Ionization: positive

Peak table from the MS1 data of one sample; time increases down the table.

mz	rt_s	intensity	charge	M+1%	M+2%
565.549	959	6.5e1	-	-	-
635.610	959	6.4e1	-	-	-
561.509	959	4.4e1	-	-	-
698.643	959	4.1e1	-	-	-
113.012	959	2.9e1	-	-	-
734.744	959	2.4e1	-	-	-
454.440	959	2.0e1	-	-	-
226.948	960	7.0e1	-	-	-
553.537	960	5.9e1	-	-	-
600.549	960	5.8e1	-	-	-
625.624	960	4.8e1	-	-	-
575.537	960	4.5e1	-	-	-
558.499	960	4.1e1	-	-	-
486.503	960	3.1e1	-	-	-
722.736	960	2.0e1	-	-	-
557.473	960	1.4e1	-	-	-
702.684	960	5.1e1	-	-	-
265.961	960	3.5e1	-	-	-
615.545	960	3.5e1	-	-	-
535.489	960	3.5e1	-	-	-
182.959	960	2.9e1	-	-	-
639.663	960	2.6e1	-	-	-
472.480	960	2.4e1	-	-	-
100.011	960	1.9e1	-	-	-
652.653	961	6.8e1	-	-	-
603.560	961	6.2e1	-	-	-
665.663	961	4.1e1	-	-	-
716.693	961	3.9e1	-	-	-
544.482	961	3.1e1	-	-	-
509.475	961	2.9e1	-	-	-
730.704	961	2.8e1	-	-	-
504.443	961	2.6e1	-	-	-
728.697	961	2.3e1	-	-	-
557.585	961	1.9e1	-	-	-
678.674	961	6.6e1	-	-	-
532.479	961	5.3e1	-	-	-
397.295	961	5.3e1	-	-	-
663.661	961	4.5e1	-	-	-
703.682	961	3.9e1	-	-	-
675.653	961	3.9e1	-	-	-
468.440	961	2.8e1	-	-	-
688.670	962	5.9e1	-	-	-
692.688	962	5.3e1	-	-	-
649.634	962	5.1e1	-	-	-
528.535	962	3.9e1	-	-	-
691.687	962	3.3e1	-	-	-
720.730	962	3.0e1	-	-	-
493.465	962	1.6e1	-	-	-
702.846	962	1.4e1	-	-	-
644.593	962	7.1e1	-	-	-
498.500	962	5.5e1	-	-	-
635.625	962	5.3e1	-	-	-
549.516	962	4.6e1	-	-	-
661.637	962	4.2e1	-	-	-
714.660	962	2.7e1	-	-	-
427.313	962	2.6e1	-	-	-
497.480	962	2.3e1	-	-	-
458.465	962	2.0e1	-	-	-
664.668	963	6.5e1	-	-	-
652.666	963	5.7e1	-	-	-
157.081	963	5.2e1	-	-	-
563.526	963	5.2e1	-	-	-
589.544	963	4.6e1	-	-	-
668.604	963	4.5e1	-	-	-
468.452	963	3.5e1	-	-	-
786.816	963	1.2e1	-	-	-
508.484	963	6.7e1	-	-	-
666.667	963	5.9e1	-	-	-
143.960	963	4.9e1	-	-	-
732.733	963	2.7e1	-	-	-
102.087	963	2.3e1	-	-	-
611.512	963	2.2e1	-	-	-
567.561	964	7.1e1	-	-	-
553.546	964	6.1e1	-	-	-
680.694	964	4.6e1	-	-	-
693.697	964	3.1e1	-	-	-
715.668	964	2.2e1	-	-	-
142.992	964	1.8e1	-	-	-
571.600	964	1.5e1	-	-	-
581.576	964	7.2e1	-	-	-
583.583	964	5.8e1	-	-	-
139.989	964	5.5e1	-	-	-
520.482	964	5.5e1	-	-	-
572.508	964	4.4e1	-	-	-
413.270	964	4.3e1	-	-	-
659.611	964	4.2e1	-	-	-
673.641	964	3.8e1	-	-	-
689.665	964	3.6e1	-	-	-
341.255	964	1.6e1	-	-	-
623.622	965	6.7e1	-	-	-
525.520	965	5.3e1	-	-	-
603.567	965	4.9e1	-	-	-
639.647	965	4.0e1	-	-	-
103.959	965	2.5e1	-	-	-
471.473	965	1.5e1	-	-	-
628.565	966	5.4e1	-	-	-
672.638	966	5.3e1	-	-	-
666.687	966	5.1e1	-	-	-
362.918	966	4.1e1	-	-	-
679.676	966	3.8e1	-	-	-
716.685	966	3.5e1	-	-	-
182.965	966	2.7e1	-	-	-
533.485	966	2.5e1	-	-	-
223.990	966	2.1e1	-	-	-
186.144	966	1.6e1	-	-	-
685.416	966	1.5e1	-	-	-
593.573	966	6.9e1	-	-	-
605.573	966	6.4e1	-	-	-
676.664	966	6.4e1	-	-	-
563.533	966	5.3e1	-	-	-
542.557	966	4.8e1	-	-	-
265.964	966	3.9e1	-	-	-
407.330	966	2.9e1	-	-	-
750.779	966	1.9e1	-	-	-
674.650	967	5.8e1	-	-	-
589.548	967	4.6e1	-	-	-
495.467	967	1.7e1	-	-	-
768.724	967	1.5e1	-	-	-
660.629	967	7.6e1	-	-	-
525.516	967	4.8e1	-	-	-
601.529	967	3.9e1	-	-	-
504.445	967	3.0e1	-	-	-
742.711	967	2.7e1	-	-	-
740.712	967	2.3e1	-	-	-
145.954	967	2.1e1	-	-	-
113.017	967	1.8e1	-	-	-
182.955	967	1.6e1	-	-	-
543.451	967	1.4e1	-	-	-
508.476	968	6.3e1	-	-	-
498.495	968	5.8e1	-	-	-
615.555	968	5.3e1	-	-	-
677.671	968	4.6e1	-	-	-
535.505	968	3.7e1	-	-	-
667.679	968	2.2e1	-	-	-
384.337	968	1.9e1	-	-	-
401.935	968	1.3e1	-	-	-
595.590	968	7.4e1	-	-	-
670.620	968	5.2e1	-	-	-
575.514	968	5.0e1	-	-	-
480.442	968	3.9e1	-	-	-
505.247	968	2.3e1	-	-	-
141.987	968	2.1e1	-	-	-
609.599	969	6.9e1	-	-	-
686.648	969	5.2e1	-	-	-
140.995	969	3.2e1	-	-	-
493.449	969	1.9e1	-	-	-
567.553	969	6.7e1	-	-	-
679.669	969	4.2e1	-	-	-
611.610	969	3.8e1	-	-	-
698.652	969	3.8e1	-	-	-
492.445	969	2.8e1	-	-	-
838.821	969	1.7e1	-	-	-
766.706	969	1.6e1	-	-	-
458.476	969	1.4e1	-	-	-
734.647	969	1.3e1	-	-	-
645.595	970	4.7e1	-	-	-
587.534	970	4.0e1	-	-	-
732.719	970	3.6e1	-	-	-
669.613	970	3.1e1	-	-	-
744.714	970	3.1e1	-	-	-
111.521	970	2.6e1	-	-	-
566.888	970	2.4e1	-	-	-
182.960	970	2.2e1	-	-	-
560.510	970	7.0e1	-	-	-
338.343	970	5.0e1	-	-	-
706.700	970	4.1e1	-	-	-
523.506	970	3.8e1	-	-	-
677.659	970	3.7e1	-	-	-
758.772	970	2.4e1	-	-	-
454.434	970	2.2e1	-	-	-
764.755	970	1.6e1	-	-	-
565.547	971	6.5e1	-	-	-
605.565	971	6.5e1	-	-	-
600.537	971	5.4e1	-	-	-
139.987	971	5.1e1	-	-	-
494.467	971	4.7e1	-	-	-
532.484	971	4.3e1	-	-	-
549.501	971	4.2e1	-	-	-
518.460	971	3.8e1	-	-	-
136.021	971	1.5e1	-	-	-
644.602	971	7.6e1	-	-	-
397.286	971	2.7e1	-	-	-
507.269	971	1.6e1	-	-	-
526.522	972	7.6e1	-	-	-
522.496	972	7.0e1	-	-	-
539.526	972	6.3e1	-	-	-
586.530	972	5.6e1	-	-	-
146.979	972	4.2e1	-	-	-
523.489	972	3.8e1	-	-	-
558.504	972	3.5e1	-	-	-
456.447	972	2.3e1	-	-	-
313.240	972	2.2e1	-	-	-
441.309	972	2.0e1	-	-	-
516.441	972	1.9e1	-	-	-
556.561	972	5.6e1	-	-	-
563.531	972	4.8e1	-	-	-
708.714	972	3.4e1	-	-	-
633.606	973	5.4e1	-	-	-
157.080	973	4.9e1	-	-	-
184.987	973	3.5e1	-	-	-
528.550	973	3.0e1	-	-	-
470.472	973	2.8e1	-	-	-
699.649	973	2.6e1	-	-	-
499.498	973	2.0e1	-	-	-
674.642	973	6.6e1	-	-	-
658.607	973	6.2e1	-	-	-
637.633	973	5.3e1	-	-	-
551.524	973	4.9e1	-	-	-
643.581	973	4.3e1	-	-	-
497.482	973	3.4e1	-	-	-
710.663	973	3.1e1	-	-	-
186.154	973	1.7e1	-	-	-
766.733	973	1.4e1	-	-	-
265.957	974	5.0e1	-	-	-
679.693	974	3.8e1	-	-	-
625.635	974	3.7e1	-	-	-
570.588	974	3.6e1	-	-	-
485.351	974	2.3e1	-	-	-
731.688	974	1.9e1	-	-	-
738.671	974	1.7e1	-	-	-
774.774	974	1.4e1	-	-	-
676.660	974	7.2e1	-	-	-
647.619	974	6.2e1	-	-	-
556.569	974	6.1e1	-	-	-
656.603	974	5.8e1	-	-	-
511.494	974	4.3e1	-	-	-
696.646	974	3.9e1	-	-	-
497.474	974	3.1e1	-	-	-
728.704	974	2.7e1	-	-	-
507.463	974	2.3e1	-	-	-
401.925	974	1.8e1	-	-	-
707.479	974	1.4e1	-	-	-
147.932	974	1.3e1	-	-	-
534.497	975	7.6e1	-	-	-
675.650	975	5.1e1	-	-	-
700.663	975	4.4e1	-	-	-
720.732	975	3.8e1	-	-	-
542.551	975	3.5e1	-	-	-
103.954	975	2.5e1	-	-	-
493.456	975	2.1e1	-	-	-
543.565	975	1.8e1	-	-	-
102.094	975	1.2e1	-	-	-
660.636	975	7.1e1	-	-	-
551.531	975	6.1e1	-	-	-
668.613	975	4.6e1	-	-	-
703.678	975	4.1e1	-	-	-
541.543	975	3.8e1	-	-	-
533.476	975	3.0e1	-	-	-
713.672	975	2.3e1	-	-	-
495.453	975	1.7e1	-	-	-
149.930	975	1.5e1	-	-	-
591.556	976	7.2e1	-	-	-
574.527	976	7.1e1	-	-	-
595.584	976	6.6e1	-	-	-
684.628	976	5.1e1	-	-	-
688.667	976	4.7e1	-	-	-
633.136	976	4.0e1	-	-	-
613.540	976	3.5e1	-	-	-
530.462	976	2.2e1	-	-	-
599.638	976	1.2e1	-	-	-
659.621	976	4.9e1	-	-	-
494.462	976	3.9e1	-	-	-
512.513	977	6.3e1	1	43	-
553.543	977	6.0e1	-	-	-
647.611	977	5.8e1	-	-	-
563.516	977	5.2e1	-	-	-
611.625	977	3.9e1	-	-	-
443.327	977	3.7e1	-	-	-
434.324	977	3.5e1	-	-	-
712.659	977	3.5e1	-	-	-
102.071	977	1.4e1	-	-	-
621.600	977	6.5e1	-	-	-
338.338	977	4.3e1	-	-	-
487.357	977	3.0e1	-	-	-
566.880	977	2.7e1	-	-	-
112.105	977	2.0e1	-	-	-
750.788	977	1.5e1	-	-	-
603.556	978	5.7e1	-	-	-
661.638	978	5.7e1	-	-	-
508.481	978	5.5e1	-	-	-
673.622	978	5.0e1	-	-	-
572.506	978	4.9e1	-	-	-
549.508	978	4.4e1	-	-	-
671.605	978	3.7e1	-	-	-
657.586	978	3.7e1	-	-	-
498.901	978	2.5e1	-	-	-
170.092	978	1.3e1	-	-	-
718.704	978	3.9e1	-	-	-
362.918	978	3.7e1	-	-	-
500.505	978	3.0e1	-	-	-
745.684	978	1.8e1	-	-	-
464.417	978	1.5e1	-	-	-
644.612	979	7.3e1	-	-	-
532.473	979	4.3e1	-	-	-
143.959	979	3.6e1	-	-	-
443.332	979	3.1e1	-	-	-
485.487	979	1.6e1	-	-	-
146.979	979	4.7e1	-	-	-
601.535	979	4.0e1	-	-	-
521.487	979	2.8e1	-	-	-
498.886	979	2.2e1	-	-	-
421.325	979	2.2e1	-	-	-
619.592	980	6.3e1	-	-	-
265.961	980	6.1e1	-	-	-
651.639	980	5.1e1	-	-	-
555.565	980	4.0e1	-	-	-
541.544	980	3.7e1	-	-	-
694.712	980	3.7e1	-	-	-
100.505	980	3.1e1	-	-	-
140.996	980	2.3e1	-	-	-
341.272	980	2.0e1	-	-	-
519.454	980	1.8e1	-	-	-
674.649	980	6.9e1	-	-	-
103.956	980	2.8e1	-	-	-
697.609	980	2.5e1	-	-	-
140.993	980	2.2e1	-	-	-
476.420	980	1.8e1	-	-	-
359.231	980	1.1e1	-	-	-
563.524	981	6.7e1	-	-	-
678.676	981	6.5e1	-	-	-
600.544	981	6.1e1	-	-	-
661.628	981	6.0e1	-	-	-
642.586	981	5.8e1	-	-	-
670.617	981	5.7e1	-	-	-
615.547	981	4.6e1	-	-	-
484.485	981	3.8e1	-	-	-
599.513	981	3.6e1	-	-	-
139.983	981	3.3e1	-	-	-
533.474	981	3.1e1	-	-	-
613.528	981	3.1e1	-	-	-
468.438	981	2.6e1	-	-	-
531.371	981	2.0e1	-	-	-
569.570	981	6.2e1	-	-	-
631.585	981	6.0e1	-	-	-
645.586	981	5.2e1	-	-	-
413.267	981	4.6e1	-	-	-
687.636	981	4.5e1	-	-	-
689.673	981	3.2e1	-	-	-
710.636	981	2.8e1	-	-	-
516.452	981	2.0e1	-	-	-
517.447	981	1.6e1	-	-	-
658.616	982	7.5e1	-	-	-
652.653	982	6.1e1	-	-	-
520.486	982	5.6e1	-	-	-
441.342	982	5.0e1	-	-	-
698.648	982	4.5e1	-	-	-
656.616	982	4.1e1	-	-	-
528.541	982	2.9e1	-	-	-
186.149	982	1.9e1	-	-	-
457.342	982	1.5e1	-	-	-
673.883	982	1.4e1	-	-	-
605.576	982	6.7e1	-	-	-
591.562	982	5.7e1	-	-	-
694.697	982	4.4e1	-	-	-
518.466	982	3.5e1	-	-	-
669.598	982	3.2e1	-	-	-
470.454	982	2.4e1	-	-	-
143.068	982	2.3e1	-	-	-
473.339	982	1.7e1	-	-	-
458.478	982	1.6e1	-	-	-
780.712	982	1.3e1	-	-	-
577.541	983	6.3e1	-	-	-
527.529	983	3.5e1	-	-	-
514.526	983	3.0e1	-	-	-
129.988	983	2.8e1	-	-	-
681.595	983	2.1e1	-	-	-
660.629	983	7.2e1	-	-	-
586.527	983	5.0e1	-	-	-
597.602	983	4.8e1	-	-	-
670.627	983	4.7e1	-	-	-
683.610	983	4.2e1	-	-	-
881.620	983	3.3e1	-	-	-
490.433	983	1.8e1	-	-	-
581.577	984	7.3e1	-	-	-
623.620	984	6.1e1	-	-	-
686.641	984	5.6e1	-	-	-
539.523	984	4.6e1	-	-	-
555.554	984	4.5e1	-	-	-
551.521	984	4.4e1	-	-	-
563.519	984	4.3e1	-	-	-
639.642	984	3.8e1	-	-	-
511.500	984	3.7e1	-	-	-
682.616	984	3.5e1	-	-	-
184.985	984	3.2e1	-	-	-
471.333	984	2.9e1	-	-	-
399.302	984	2.8e1	-	-	-
681.684	984	2.7e1	-	-	-
756.700	984	1.9e1	-	-	-
186.978	984	1.4e1	-	-	-
621.599	984	6.9e1	-	-	-
506.467	984	3.8e1	-	-	-
397.291	984	2.5e1	-	-	-
505.452	984	2.4e1	-	-	-
136.021	984	1.7e1	-	-	-
526.529	985	6.1e1	-	-	-
532.485	985	4.7e1	-	-	-
714.671	985	3.8e1	-	-	-
527.516	985	3.4e1	-	-	-
482.462	985	3.4e1	-	-	-
685.630	985	3.4e1	-	-	-
